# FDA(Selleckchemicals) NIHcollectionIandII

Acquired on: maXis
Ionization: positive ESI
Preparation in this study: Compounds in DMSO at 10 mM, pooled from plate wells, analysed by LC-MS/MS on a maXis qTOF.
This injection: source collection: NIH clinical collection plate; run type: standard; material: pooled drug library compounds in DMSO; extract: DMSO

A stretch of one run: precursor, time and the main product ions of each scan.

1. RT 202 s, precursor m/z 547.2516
{"data": [[547.248, 100], [328.111, 86], [326.095, 33], [545.232, 30], [329.114, 20], [313.087, 18], [177.106, 18], [338.161, 17], [295.134, 14], [294.123, 13], [315.091, 12], [312.082, 12], [330.106, 11], [150.091, 10], [327.101, 10], [280.103, 9], [163.086, 8], [311.070, 7], [176.104, 7], [314.088, 6], [499.896, 6], [235.068, 5]]}

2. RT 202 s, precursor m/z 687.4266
{"data": [[341.209, 100], [369.204, 71], [687.426, 14], [370.207, 14], [530.664, 10], [498.868, 10], [347.097, 10], [607.130, 10], [283.149, 9], [323.220, 9], [327.968, 9], [525.167, 9], [462.915, 9], [298.149, 8], [339.286, 8], [347.832, 8], [597.157, 8], [243.945, 8], [328.103, 8], [368.100, 8], [344.116, 7], [349.173, 7]]}

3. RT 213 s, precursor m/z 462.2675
{"data": [[462.266, 100], [358.216, 12], [359.220, 10], [402.251, 9], [405.033, 4], [419.203, 4], [295.044, 4], [314.149, 4], [352.210, 4], [421.206, 4], [303.054, 4], [301.184, 4], [367.035, 4], [400.118, 4], [418.873, 4], [456.148, 4], [432.232, 4], [394.227, 4], [404.245, 4], [300.180, 3], [314.196, 3], [407.842, 3]]}

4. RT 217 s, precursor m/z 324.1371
{"data": [[324.135, 100], [294.088, 34], [266.093, 18], [280.110, 12], [309.112, 10], [295.092, 8], [212.050, 8], [252.113, 8], [281.114, 7], [191.117, 5], [163.084, 5], [310.114, 5], [220.126, 4], [278.912, 4], [148.974, 4], [311.077, 4], [134.061, 4], [179.162, 4], [184.054, 4], [192.221, 3], [267.097, 3], [106.071, 3]]}

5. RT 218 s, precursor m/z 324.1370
{"data": [[324.135, 100], [294.087, 19], [309.110, 15], [266.094, 14], [295.090, 7], [280.108, 4], [281.116, 3], [252.113, 3], [282.119, 2], [267.090, 2], [163.089, 2], [310.117, 2], [265.113, 2], [238.101, 1], [264.111, 1], [237.093, 1], [285.275, 1], [223.086, 1], [134.070, 1], [149.095, 1], [177.140, 1], [182.879, 1]]}

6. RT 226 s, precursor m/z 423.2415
{"data": [[382.178, 100], [423.239, 58], [364.164, 45], [383.183, 41], [175.085, 24], [178.074, 15], [131.036, 15], [366.171, 15], [146.083, 14], [118.064, 12], [365.166, 11], [345.181, 11], [190.089, 10], [307.099, 10], [144.014, 10], [250.958, 10], [144.045, 9], [258.989, 9], [195.086, 9], [232.146, 9], [147.087, 9], [381.878, 9]]}

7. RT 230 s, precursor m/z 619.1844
{"data": [[321.085, 100], [322.088, 26], [339.095, 25], [299.100, 13], [340.099, 10], [300.107, 5], [311.069, 5], [323.086, 4], [281.092, 3], [580.145, 2], [305.093, 2], [200.200, 2], [249.161, 2], [180.828, 2], [561.156, 2], [580.025, 2], [567.042, 2], [277.103, 2], [312.075, 2], [403.165, 2], [355.066, 2], [294.057, 2]]}

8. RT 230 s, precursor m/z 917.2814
{"data": [[321.084, 100], [619.181, 18], [339.095, 16], [322.083, 13], [299.102, 9], [620.185, 9], [323.094, 7], [300.123, 7], [340.099, 7], [789.983, 6], [621.186, 5], [671.163, 5], [364.131, 4], [184.213, 4], [653.169, 4], [669.942, 4], [828.552, 4], [895.065, 4], [675.129, 4], [566.937, 3], [575.968, 3], [875.046, 3]]}

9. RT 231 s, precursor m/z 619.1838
{"data": [[321.084, 100], [339.092, 40], [322.088, 35], [299.102, 18], [340.100, 13], [595.921, 9], [297.088, 8], [247.093, 8], [326.096, 7], [283.906, 7], [465.226, 7], [210.946, 7], [552.005, 7], [615.076, 7], [323.092, 7], [226.946, 6], [132.991, 6], [149.069, 6], [324.136, 6], [321.358, 6], [500.808, 6], [557.076, 6]]}

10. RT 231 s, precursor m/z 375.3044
{"data": [[375.301, 100], [373.286, 36], [319.239, 33], [317.221, 30], [257.188, 15], [299.100, 14], [239.178, 14], [191.075, 9], [163.074, 9], [253.018, 9], [332.782, 9], [136.073, 8], [177.124, 8], [192.134, 8], [329.165, 8], [191.116, 8], [248.216, 8], [249.217, 8], [91.057, 8], [229.155, 8], [300.109, 8], [125.079, 7]]}

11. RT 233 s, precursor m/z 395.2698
{"data": [[395.268, 100], [191.071, 2], [234.090, 1], [281.130, 1], [163.069, 1], [237.988, 1], [361.667, 1], [377.665, 1], [301.063, 1], [372.147, 1], [271.818, 1], [315.057, 1], [317.214, 1], [393.130, 1], [292.094, 1], [374.285, 1]]}

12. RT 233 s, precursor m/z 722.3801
{"data": [[350.100, 100], [351.101, 21], [191.071, 18], [395.266, 15], [160.036, 5], [192.074, 4], [396.271, 4], [352.104, 4], [373.282, 3], [413.281, 2]]}

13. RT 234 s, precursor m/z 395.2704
{"data": [[395.267, 100], [317.217, 1], [146.061, 1], [252.053, 1], [392.735, 1], [207.076, 1], [376.282, 1], [267.260, 1], [191.078, 1], [311.162, 1], [362.247, 1], [391.111, 1], [350.655, 1], [161.073, 1], [369.901, 1], [351.651, 1], [313.783, 1]]}

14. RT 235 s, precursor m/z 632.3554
{"data": [[328.111, 100], [632.350, 78], [329.114, 24], [295.135, 12], [330.110, 12], [263.123, 11], [297.148, 10], [282.123, 9], [331.106, 9], [296.143, 7], [327.744, 7], [181.050, 6], [262.069, 6], [298.153, 6], [395.268, 6], [452.068, 6], [327.118, 6], [577.173, 6], [422.289, 5], [255.113, 5], [108.121, 5], [306.715, 5]]}

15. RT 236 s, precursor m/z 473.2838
{"data": [[395.266, 100], [373.283, 44], [413.277, 32], [414.262, 11], [396.269, 11], [305.259, 10], [415.271, 9], [414.193, 9], [292.870, 8], [317.222, 8], [395.216, 8], [425.818, 8], [101.003, 8], [213.166, 8], [414.319, 7], [246.198, 7], [374.282, 7], [395.390, 7], [419.186, 7], [318.219, 6], [397.269, 6]]}

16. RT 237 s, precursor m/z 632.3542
{"data": [[632.350, 100], [328.113, 60], [329.117, 26], [263.127, 25], [295.147, 9], [316.971, 8], [168.109, 7], [262.095, 7], [372.089, 7], [392.893, 7], [223.211, 7], [298.156, 7], [340.161, 7], [575.137, 7], [301.074, 7], [263.192, 6], [166.087, 6], [180.932, 6], [613.704, 6], [539.914, 6], [162.074, 6], [262.179, 6]]}

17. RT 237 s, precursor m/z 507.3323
{"data": [[395.267, 100], [396.268, 22], [135.052, 21], [414.283, 19], [413.272, 10], [157.081, 9], [444.227, 8], [342.057, 7], [321.894, 7], [396.346, 7], [463.797, 7], [136.070, 6], [395.897, 6], [451.442, 6], [424.841, 6], [464.149, 6], [375.819, 6], [382.126, 6], [397.274, 5]]}

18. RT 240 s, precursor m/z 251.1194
{"data": [[251.119, 100], [223.122, 17], [208.097, 6], [115.054, 4], [224.128, 3], [222.112, 3], [209.104, 3], [143.868, 2], [233.112, 2], [158.040, 2], [216.943, 2], [202.935, 2], [238.084, 2], [154.985, 2], [179.093, 2], [181.087, 2], [234.943, 2], [249.290, 2], [175.001, 2], [207.090, 2], [231.039, 2], [105.073, 2]]}

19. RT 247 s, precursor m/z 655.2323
{"data": [[191.071, 100], [310.108, 29], [192.075, 21], [163.077, 7], [311.111, 6], [328.119, 5], [353.207, 4], [193.074, 3], [292.094, 3], [381.133, 3], [164.081, 2], [146.023, 2], [51.927, 2]]}

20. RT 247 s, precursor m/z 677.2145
{"data": [[677.210, 100], [350.096, 37], [191.071, 24], [558.165, 16], [421.128, 16], [228.025, 10], [339.247, 9], [231.058, 9], [540.167, 9], [351.101, 8], [192.067, 8], [661.940, 7], [213.048, 7], [302.893, 7], [610.996, 7], [353.203, 7], [305.065, 7], [439.135, 7], [160.036, 6], [332.082, 6]]}

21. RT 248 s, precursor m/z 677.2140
{"data": [[677.208, 100], [191.068, 12], [353.195, 12], [351.100, 11], [540.159, 10], [377.141, 9], [395.263, 7], [558.177, 7], [332.104, 7], [533.910, 7], [541.144, 6], [160.038, 6], [213.050, 6], [350.096, 6], [554.965, 6], [395.145, 6], [192.069, 6], [340.153, 6], [345.212, 6], [526.034, 6], [542.176, 6], [559.181, 5]]}

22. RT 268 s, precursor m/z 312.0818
{"data": [[312.078, 100], [310.215, 32], [269.063, 26], [297.055, 23], [310.274, 11], [126.126, 8], [271.050, 8], [270.060, 7], [191.114, 7], [296.906, 7], [246.938, 6], [257.262, 6], [166.023, 6], [153.068, 6], [192.012, 6], [289.907, 6], [310.134, 5], [135.002, 5], [236.070, 5]]}

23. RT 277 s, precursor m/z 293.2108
{"data": [[293.209, 100], [291.195, 9], [211.108, 7], [273.221, 7], [158.967, 6], [224.933, 6], [231.933, 6], [278.108, 6], [288.898, 5]]}

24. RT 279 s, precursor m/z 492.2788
{"data": [[492.277, 100], [388.222, 16], [346.215, 12], [434.262, 10], [432.266, 10], [288.952, 9], [296.177, 8], [455.069, 7], [465.951, 7], [389.222, 7], [338.181, 7], [371.230, 7], [409.975, 7], [460.255, 7], [312.863, 6], [331.187, 6], [395.267, 6], [454.823, 6], [282.167, 6], [418.188, 6], [155.109, 6], [430.289, 6]]}

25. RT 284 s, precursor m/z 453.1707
{"data": [[453.165, 100], [242.071, 5], [271.021, 5], [329.873, 5], [203.068, 5], [263.111, 5], [412.142, 5], [266.187, 4], [274.937, 4], [413.286, 4], [451.294, 4]]}

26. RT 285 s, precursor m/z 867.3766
{"data": [[453.165, 100], [454.170, 20], [455.173, 15], [456.160, 9], [437.189, 9], [453.231, 8], [738.374, 6], [453.902, 5], [252.957, 5], [664.636, 5], [450.825, 5], [746.220, 5], [805.873, 5], [633.605, 5], [191.119, 5], [711.729, 4]]}

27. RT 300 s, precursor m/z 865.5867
{"data": [[433.295, 100], [397.275, 56], [337.215, 46], [434.294, 41], [415.282, 29], [319.208, 24], [379.262, 22], [355.228, 19], [207.137, 19], [338.221, 17], [189.129, 15], [416.298, 14], [209.128, 13], [221.155, 12], [356.227, 12], [131.082, 11], [236.157, 10], [235.151, 10], [398.282, 9], [399.268, 9], [171.117, 9], [277.189, 9]]}

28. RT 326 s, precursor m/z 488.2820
{"data": [[488.281, 100], [326.197, 12], [340.200, 9], [312.187, 6], [456.260, 6], [399.268, 6], [287.172, 5], [299.163, 5], [404.981, 5], [158.967, 5], [226.952, 5], [276.133, 5], [447.193, 5], [337.110, 4], [265.119, 4], [434.830, 4], [440.840, 4], [282.165, 4], [326.149, 4], [314.193, 4], [424.225, 4], [356.205, 4]]}

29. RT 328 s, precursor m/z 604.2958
{"data": [[604.292, 100], [544.277, 24], [576.182, 11], [432.944, 9], [472.219, 9], [546.278, 9], [460.255, 8], [489.867, 8], [459.807, 8], [546.817, 8], [286.882, 7], [341.211, 7], [228.120, 7], [545.263, 5]]}

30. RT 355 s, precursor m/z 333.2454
{"data": [[333.242, 100], [105.067, 11], [99.040, 11], [239.175, 10], [213.166, 9], [257.958, 9], [290.150, 9], [137.094, 9], [187.153, 9], [217.201, 9], [279.204, 8], [147.114, 8], [175.149, 8], [291.152, 8], [95.085, 8], [109.070, 8], [253.848, 8]]}

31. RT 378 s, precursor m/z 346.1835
{"data": [[346.180, 100], [314.153, 33], [304.186, 8], [255.146, 7], [300.129, 7], [290.202, 7], [314.696, 7], [132.853, 6], [282.841, 6], [309.139, 6], [242.867, 6], [296.138, 6], [272.113, 6], [259.863, 6], [256.138, 5]]}

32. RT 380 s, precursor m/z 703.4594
{"data": [[703.452, 100], [657.450, 24], [158.966, 12], [658.446, 11], [486.090, 8], [217.098, 8], [410.878, 8], [371.159, 7], [460.866, 7], [324.825, 7], [566.890, 7], [184.070, 6], [618.709, 6], [486.907, 6], [700.438, 6], [625.987, 6], [354.207, 6], [278.878, 5], [658.217, 5], [659.445, 5], [226.949, 4]]}

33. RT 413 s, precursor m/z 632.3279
{"data": [[632.322, 100], [573.305, 14], [604.281, 11], [630.311, 10], [572.301, 9], [226.950, 7], [574.333, 7], [203.049, 6], [124.084, 6], [485.748, 6], [537.858, 6], [545.264, 6], [630.383, 5], [342.879, 5], [211.090, 5], [371.203, 5], [535.751, 5], [298.211, 5], [350.848, 5], [430.917, 5], [577.201, 5], [232.124, 5]]}

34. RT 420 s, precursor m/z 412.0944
{"data": [[412.092, 100], [191.117, 52], [404.913, 19], [370.145, 18], [372.174, 17], [371.163, 17]]}

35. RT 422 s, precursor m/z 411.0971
{"data": [[411.094, 100], [202.026, 3], [364.089, 3], [219.206, 3], [191.116, 2], [256.984, 2], [278.065, 2], [192.125, 2], [396.867, 2], [408.702, 2], [180.887, 2], [319.950, 2], [374.793, 2], [283.759, 2], [312.785, 2], [400.862, 2], [301.135, 2], [371.167, 2], [295.997, 2]]}

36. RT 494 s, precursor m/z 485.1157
{"data": [[485.114, 100], [185.840, 2], [373.757, 2], [468.403, 2], [256.939, 1], [386.794, 1], [442.191, 1], [483.303, 1], [468.098, 1], [482.796, 1], [437.786, 1], [286.855, 1], [393.212, 1], [482.376, 1], [432.447, 1], [454.908, 1], [397.244, 1], [481.804, 1], [382.138, 1], [306.224, 1], [482.253, 1]]}

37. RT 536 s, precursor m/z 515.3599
{"data": [[515.355, 100], [226.952, 20], [243.948, 13], [362.023, 8], [212.948, 7], [158.965, 7], [361.100, 7], [509.558, 7], [382.830, 7]]}

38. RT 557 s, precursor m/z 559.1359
{"data": [[559.133, 100], [301.213, 5], [373.101, 3], [424.896, 2], [225.046, 2], [226.957, 2], [220.933, 2], [286.946, 2], [352.894, 1], [298.916, 1], [323.793, 1], [226.060, 1], [453.033, 1], [297.366, 1], [314.262, 1], [409.266, 1], [446.958, 1], [208.028, 1], [398.129, 1]]}

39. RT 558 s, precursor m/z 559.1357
{"data": [[559.133, 100], [158.963, 7], [352.898, 3], [135.056, 3], [525.851, 3], [226.953, 3], [492.876, 3], [102.065, 3], [263.877, 3], [288.952, 3], [199.845, 3], [545.186, 3], [316.907, 2], [376.159, 2], [492.138, 2], [489.916, 2], [524.793, 2], [196.107, 2], [372.124, 2], [493.225, 2], [526.321, 2], [313.783, 2]]}

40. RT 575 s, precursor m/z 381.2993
{"data": [[381.297, 100], [109.104, 8], [299.897, 7], [158.962, 6], [326.323, 6]]}

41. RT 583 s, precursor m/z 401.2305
{"data": [[401.228, 100], [358.204, 8], [368.201, 8], [328.191, 6], [326.177, 5], [324.181, 4], [399.303, 4], [329.190, 4], [330.208, 4], [327.172, 4], [298.176, 4], [298.201, 4], [364.733, 3], [147.119, 3], [373.227, 3], [270.190, 3], [342.246, 3], [353.220, 3], [272.169, 3], [283.153, 3], [314.202, 3], [283.183, 3]]}

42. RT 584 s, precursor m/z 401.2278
{"data": [[401.231, 100], [328.187, 12], [398.291, 8], [399.309, 8], [358.199, 8], [324.178, 7], [296.184, 6], [327.185, 6], [399.179, 6], [270.183, 5], [286.917, 5], [371.722, 5], [384.333, 5], [229.901, 5], [283.270, 5], [368.200, 5], [326.201, 5], [316.217, 5], [109.952, 4], [191.114, 4], [298.178, 4], [384.368, 4]]}

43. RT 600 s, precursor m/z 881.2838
{"data": [[471.106, 100], [473.104, 73], [472.110, 29], [474.102, 24], [172.116, 15], [226.958, 10], [475.104, 9], [116.052, 6], [362.921, 6], [476.088, 6], [268.023, 6], [471.471, 6], [286.036, 5], [498.894, 5], [158.962, 5], [324.689, 5], [128.149, 5], [676.879, 4], [582.848, 4], [679.201, 4], [288.031, 4], [220.068, 4]]}

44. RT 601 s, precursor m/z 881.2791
{"data": [[471.105, 100], [473.101, 45], [472.108, 15], [172.116, 13], [226.952, 13], [474.106, 10], [286.033, 8], [133.085, 7], [626.860, 7], [158.965, 6], [91.013, 6], [475.099, 6], [287.044, 5], [222.079, 5], [371.882, 5], [434.885, 5], [403.101, 5], [470.038, 5], [226.877, 5], [396.166, 5], [442.668, 5], [288.050, 5]]}

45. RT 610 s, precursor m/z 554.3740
{"data": [[554.370, 100], [552.394, 15], [543.384, 11], [226.947, 10], [210.116, 7], [180.085, 6], [518.320, 6], [551.888, 6], [179.002, 6], [306.977, 6], [430.911, 6], [125.130, 6], [177.111, 5], [336.756, 5], [434.918, 5], [374.901, 5], [508.256, 5], [420.883, 5], [470.931, 5], [362.934, 5], [551.382, 4], [509.254, 4]]}

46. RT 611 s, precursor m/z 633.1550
{"data": [[633.152, 100], [226.951, 7], [362.927, 6], [430.918, 5], [631.444, 3], [608.442, 2], [158.967, 2], [431.909, 1], [532.367, 1], [291.174, 1], [95.081, 1], [270.983, 1], [367.360, 1], [379.909, 1], [631.385, 1], [223.060, 1], [583.859, 1], [326.975, 1], [330.388, 1], [603.102, 1], [225.038, 1], [282.180, 1]]}

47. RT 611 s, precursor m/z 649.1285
{"data": [[649.126, 100], [647.434, 13], [226.957, 10], [378.905, 7], [645.460, 7], [379.925, 7], [376.944, 6], [430.919, 5], [362.926, 5], [158.955, 5], [243.939, 5], [293.286, 5], [397.234, 5], [613.899, 5], [334.030, 4], [532.211, 4], [294.938, 4], [312.959, 4]]}

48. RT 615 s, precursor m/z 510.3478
{"data": [[510.343, 100], [226.953, 16], [508.372, 8], [330.864, 7], [483.146, 7], [485.235, 7], [373.711, 7], [188.102, 7], [221.131, 7], [229.734, 6], [177.111, 6], [155.181, 6], [210.117, 5], [298.909, 5], [508.255, 5], [134.090, 5], [374.223, 5], [118.989, 5], [376.892, 5], [445.331, 5], [477.854, 5], [98.062, 5]]}

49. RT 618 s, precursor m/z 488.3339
{"data": [[488.330, 100], [485.349, 17], [158.965, 14], [226.949, 13], [477.334, 10], [181.090, 9], [429.374, 8], [486.353, 8], [352.896, 7], [465.741, 7], [422.878, 7], [164.919, 7], [216.927, 6], [218.920, 6], [469.421, 6], [354.897, 5], [424.321, 5], [294.951, 5]]}

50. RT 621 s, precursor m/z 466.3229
{"data": [[466.321, 100], [408.840, 13], [422.887, 11], [189.012, 11], [331.209, 10], [252.885, 10], [270.982, 9], [464.318, 8], [226.938, 8], [362.967, 8], [397.223, 8], [429.853, 8], [424.157, 7]]}

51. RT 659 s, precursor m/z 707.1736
{"data": [[707.171, 100], [226.952, 11], [430.915, 7], [158.965, 6], [431.917, 5], [362.928, 4], [705.474, 4], [294.941, 4], [159.971, 3], [227.947, 3], [705.393, 3], [436.862, 3], [499.918, 3], [263.133, 2], [500.908, 2], [498.904, 2], [568.878, 2], [298.081, 2], [703.394, 2], [228.957, 2], [450.953, 2], [476.499, 2]]}

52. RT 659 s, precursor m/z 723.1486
{"data": [[723.144, 100], [226.952, 10], [721.473, 5], [263.125, 5], [447.915, 5], [583.878, 5], [685.431, 4], [327.004, 4], [246.080, 4], [329.185, 4], [523.141, 4], [107.970, 4], [277.179, 4], [366.897, 4], [540.876, 4], [612.824, 4], [702.838, 4], [218.927, 4], [311.933, 4], [362.935, 4], [430.916, 3], [458.887, 3]]}

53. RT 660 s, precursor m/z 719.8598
{"data": [[226.952, 100], [243.940, 76], [158.965, 54], [430.909, 52], [447.906, 47], [87.917, 40], [362.929, 39], [188.103, 38], [306.905, 35], [515.894, 35], [200.953, 34], [446.909, 33], [294.928, 32], [599.262, 32], [235.127, 30], [228.957, 28], [393.293, 28], [624.836, 28], [107.966, 28], [183.998, 28], [257.253, 27], [583.862, 27]]}

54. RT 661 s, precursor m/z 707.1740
{"data": [[707.172, 100], [226.954, 7], [362.927, 4], [430.915, 4], [705.480, 3], [431.917, 3], [566.893, 3], [158.963, 2], [227.961, 2], [294.937, 2], [446.918, 2], [634.866, 2], [694.281, 2], [353.932, 2], [170.856, 1], [691.175, 1], [126.137, 1], [515.895, 1], [433.870, 1], [235.170, 1], [532.088, 1], [685.296, 1]]}

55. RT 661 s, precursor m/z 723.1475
{"data": [[723.148, 100], [226.953, 13], [430.910, 6], [721.475, 5], [584.899, 5], [158.967, 4], [634.888, 4], [407.956, 4], [719.488, 4], [270.973, 4], [217.108, 4], [243.943, 4], [524.873, 4], [143.128, 4], [704.873, 4], [492.869, 4], [247.058, 3], [448.923, 3], [309.988, 3], [455.041, 3], [373.244, 3], [720.493, 3]]}

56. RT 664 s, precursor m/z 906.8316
{"data": [[226.952, 100], [634.879, 42], [770.851, 30], [702.866, 26], [362.928, 23], [430.916, 20], [158.964, 16], [498.904, 12], [242.931, 10], [294.937, 9], [363.073, 9], [363.921, 8], [566.888, 8], [463.253, 7], [360.892, 7], [345.197, 7], [269.961, 7], [428.232, 7], [295.950, 7], [535.263, 6], [702.695, 6], [465.230, 6]]}

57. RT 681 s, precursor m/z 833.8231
{"data": [[226.952, 100], [702.870, 21], [566.887, 16], [430.911, 15], [498.898, 12], [703.877, 11], [158.972, 11], [422.883, 10], [634.875, 10], [561.945, 7], [243.945, 7], [191.119, 7], [218.913, 7], [132.991, 6], [271.985, 6], [289.907, 6], [303.992, 6], [194.130, 6], [362.929, 6], [760.830, 5], [468.326, 5], [559.466, 5]]}

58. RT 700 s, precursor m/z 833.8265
{"data": [[226.951, 100], [430.911, 34], [702.862, 21], [634.864, 21], [566.891, 15], [498.910, 13], [362.923, 12], [770.844, 10], [158.966, 9], [660.856, 9], [227.954, 9], [558.853, 8], [627.883, 8], [295.976, 8], [830.634, 7], [558.813, 7], [362.817, 7], [760.831, 7], [294.940, 7], [702.654, 6], [703.850, 6]]}

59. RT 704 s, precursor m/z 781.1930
{"data": [[781.189, 100], [226.951, 12], [779.515, 8], [158.965, 6], [362.034, 6], [514.873, 6], [498.897, 5], [448.128, 4], [515.905, 4], [374.096, 4], [394.903, 4], [242.935, 4], [615.386, 3], [778.570, 3], [298.912, 3], [334.185, 3], [355.077, 3], [389.122, 3], [779.609, 3], [243.946, 3], [766.497, 3], [174.935, 3]]}

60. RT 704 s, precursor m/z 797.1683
{"data": [[797.160, 100], [226.951, 23], [362.923, 13], [430.911, 12], [294.936, 11], [158.964, 8], [624.848, 8], [566.871, 7], [249.113, 7], [396.784, 7], [420.875, 7], [792.448, 7], [320.855, 6], [702.852, 6], [761.142, 6], [216.922, 6], [397.276, 6], [467.170, 6], [139.108, 6], [250.961, 6], [369.361, 6], [469.325, 6]]}

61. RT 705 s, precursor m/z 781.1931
{"data": [[781.186, 100], [226.953, 10], [779.517, 7], [158.961, 7], [732.929, 6], [336.935, 5], [242.930, 5], [439.317, 4], [777.012, 4], [625.038, 4], [294.938, 4], [356.076, 4], [377.898, 4], [243.939, 4], [381.307, 4], [777.579, 3], [766.954, 3], [391.191, 3], [470.345, 3], [498.903, 3], [778.706, 3]]}

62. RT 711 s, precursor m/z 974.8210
{"data": [[226.953, 100], [362.926, 63], [430.914, 38], [702.866, 37], [770.853, 33], [158.964, 26], [566.891, 20], [838.841, 18], [906.821, 12], [873.019, 10], [90.979, 9], [294.937, 8], [634.884, 8], [703.870, 8], [839.365, 7], [567.949, 7], [275.965, 7], [424.866, 7], [906.711, 7], [160.966, 6], [227.948, 6], [872.811, 6]]}

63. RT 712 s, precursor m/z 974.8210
{"data": [[226.951, 100], [362.927, 51], [430.915, 39], [702.864, 28], [838.838, 28], [770.854, 23], [294.940, 22], [158.962, 22], [635.887, 14], [567.895, 13], [566.892, 12], [498.899, 11], [437.866, 10], [228.960, 10], [363.919, 10], [704.855, 9], [634.878, 9], [402.958, 8], [643.135, 8], [227.956, 7], [364.884, 7], [366.978, 7]]}
